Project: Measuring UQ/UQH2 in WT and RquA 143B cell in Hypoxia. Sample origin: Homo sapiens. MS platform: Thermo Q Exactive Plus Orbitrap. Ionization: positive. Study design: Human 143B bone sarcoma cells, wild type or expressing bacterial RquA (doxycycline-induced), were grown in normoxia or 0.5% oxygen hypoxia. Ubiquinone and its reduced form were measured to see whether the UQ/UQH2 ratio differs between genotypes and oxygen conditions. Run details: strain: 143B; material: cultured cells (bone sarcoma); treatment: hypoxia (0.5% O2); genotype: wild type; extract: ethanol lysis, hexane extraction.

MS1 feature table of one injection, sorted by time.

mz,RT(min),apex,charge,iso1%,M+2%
629.635,4.45,1.1e5,-,-,-
860.631,4.45,9.0e4,-,-,-
638.617,4.45,7.2e4,-,-,-
641.642,4.45,6.7e4,-,-,-
678.518,4.45,1.2e5,-,-,-
687.611,4.45,9.2e4,-,-,-
726.553,4.45,6.0e4,-,-,-
677.503,4.45,5.5e4,-,-,-
702.554,4.45,5.3e4,-,-,-
656.644,4.45,5.1e4,-,-,-
963.552,4.45,4.9e4,-,-,-
637.480,4.45,4.9e4,-,-,-
669.534,4.45,4.1e4,-,-,-
816.595,4.46,1.4e5,-,-,-
994.723,4.46,1.3e5,-,-,-
723.573,4.46,1.1e5,-,-,-
709.541,4.46,1.0e5,-,-,-
890.685,4.46,1.0e5,-,-,-
861.668,4.46,9.4e4,-,-,-
760.873,4.46,9.0e4,1,43,-
636.630,4.46,4.3e4,-,-,-
616.405,4.46,4.0e4,-,-,-
659.613,4.46,1.2e5,-,-,-
892.694,4.46,9.8e4,-,-,-
831.554,4.46,9.1e4,-,-,-
729.535,4.46,8.8e4,-,-,-
842.618,4.46,7.8e4,-,-,-
899.614,4.46,4.4e4,-,-,-
668.600,4.46,1.1e5,-,-,-
865.671,4.46,9.9e4,-,-,-
635.649,4.46,5.3e4,-,-,-
609.579,4.46,3.7e4,-,-,-
725.573,4.46,1.4e5,-,-,-
867.659,4.46,1.0e5,-,-,-
976.761,4.46,8.2e4,-,-,-
702.562,4.46,7.4e4,-,-,-
665.628,4.46,5.3e4,-,-,-
968.710,4.46,4.8e4,-,-,-
639.390,4.46,4.0e4,-,-,-
654.554,4.46,3.8e4,-,-,-
724.555,4.46,8.3e4,-,-,-
738.520,4.46,8.1e4,-,-,-
827.650,4.46,6.6e4,-,-,-
615.492,4.46,3.8e4,-,-,-
764.513,4.47,1.4e5,-,-,-
606.555,4.47,1.4e5,1,53,-
828.664,4.47,1.3e5,-,-,-
860.684,4.47,1.2e5,-,-,-
878.708,4.47,8.3e4,-,-,-
995.718,4.47,7.6e4,-,-,-
891.694,4.47,7.5e4,-,-,-
781.878,4.47,8.4e4,-,-,-
653.549,4.47,7.3e4,-,-,-
751.545,4.47,4.9e4,-,-,-
730.573,4.47,1.4e5,-,-,-
973.744,4.47,7.4e4,-,-,-
699.552,4.47,4.7e4,-,-,-
697.567,4.47,4.4e4,-,-,-
866.672,4.47,1.6e5,-,-,-
730.568,4.47,1.4e5,-,-,-
889.696,4.47,1.4e5,-,-,-
830.697,4.47,1.3e5,-,-,-
602.614,4.47,1.2e5,-,-,-
956.730,4.47,1.0e5,-,-,-
601.618,4.47,9.6e4,-,-,-
829.662,4.47,8.0e4,-,-,-
601.524,4.47,7.0e4,-,-,-
726.558,4.47,6.4e4,-,-,-
715.528,4.47,4.2e4,-,-,-
888.651,4.48,7.2e4,-,-,-
600.524,4.48,6.8e4,-,-,-
670.545,4.48,6.0e4,-,-,-
884.613,4.48,1.1e5,-,-,-
660.539,4.48,9.1e4,-,-,-
827.651,4.48,7.2e4,-,-,-
667.636,4.48,3.8e4,-,-,-
972.737,4.48,1.3e5,-,-,-
669.545,4.48,1.1e5,-,-,-
817.717,4.48,1.1e5,-,-,-
731.566,4.48,7.2e4,-,-,-
760.302,4.48,1.1e5,-,-,-
711.548,4.48,8.0e4,-,-,-
916.679,4.48,6.1e4,-,-,-
717.561,4.49,1.6e5,-,-,-
831.707,4.49,1.1e5,-,-,-
617.512,4.49,9.8e4,-,-,-
723.579,4.49,6.8e4,-,-,-
871.665,4.49,6.6e4,-,-,-
676.658,4.49,5.7e4,1,63,-
669.653,4.49,4.9e4,-,-,-
760.875,4.49,9.1e4,-,-,-
911.660,4.49,7.9e4,1,76,-
629.624,4.49,6.7e4,-,-,-
640.499,4.49,6.1e4,-,-,-
957.743,4.49,6.1e4,-,-,-
880.704,4.49,5.8e4,-,-,-
998.747,4.49,5.7e4,-,-,-
737.569,4.49,1.3e5,-,-,-
976.770,4.49,9.6e4,-,-,-
725.559,4.49,8.5e4,-,-,-
